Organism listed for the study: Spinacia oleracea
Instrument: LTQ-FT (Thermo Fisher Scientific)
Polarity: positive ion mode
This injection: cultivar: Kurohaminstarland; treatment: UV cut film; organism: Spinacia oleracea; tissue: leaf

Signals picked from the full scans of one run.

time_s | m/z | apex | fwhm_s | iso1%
1061 | 394.904 | 1.1e4 | 29 | -
1061 | 425.283 | 9.7e3 | 21 | -
1061 | 460.722 | 9.2e3 | 28 | -
1063 | 389.108 | 2.4e4 | 10 | 22
1063 | 791.393 | 1.9e4 | 7 | 124
1063 | 552.861 | 1.4e4 | 19 | -
1063 | 406.135 | 1.3e4 | 9 | -
1063 | 359.734 | 7.9e3 | 18 | -
1063 | 368.579 | 7.8e3 | 14 | -
1065 | 791.645 | 2.1e4 | 9 | 90
1065 | 614.280 | 1.7e4 | 9 | -
1065 | 552.853 | 1.5e4 | 10 | -
1065 | 789.781 | 1.5e4 | 10 | -
1065 | 368.572 | 7.8e3 | 10 | -
1065 | 269.801 | 7.7e3 | 42 | -
1065 | 381.036 | 7.7e3 | 63 | -
1065 | 309.998 | 7.7e3 | 12 | -
1068 | 369.166 | 2.1e4 | 9 | -
1068 | 503.214 | 1.4e4 | 7 | -
1070 | 789.793 | 1.4e4 | 30 | -
1070 | 386.202 | 8.4e3 | 7 | -
1072 | 1123.681 | 1.1e4 | 56 | 70
1072 | 691.097 | 8.0e3 | 14 | -
1072 | 309.998 | 7.9e3 | 7 | -
1074 | 567.905 | 8.3e3 | 15 | -
1074 | 625.277 | 7.4e3 | 13 | -
1076 | 774.244 | 1.7e4 | 7 | -
1076 | 473.202 | 1.6e4 | 7 | -
1076 | 552.836 | 1.4e4 | 22 | -
1076 | 460.699 | 1.0e4 | 13 | -
1078 | 1095.479 | 1.7e4 | 9 | -
1078 | 1095.276 | 1.6e4 | 7 | -
1078 | 1095.678 | 1.5e4 | 7 | -
1078 | 614.270 | 1.3e4 | 6 | -
1078 | 789.775 | 1.2e4 | 17 | -
1078 | 1096.078 | 1.0e4 | 7 | -
1078 | 236.183 | 9.0e3 | 33 | -
1078 | 541.280 | 9.0e3 | 20 | -
1078 | 824.287 | 8.4e3 | 9 | -
1078 | 394.890 | 7.5e3 | 7 | -
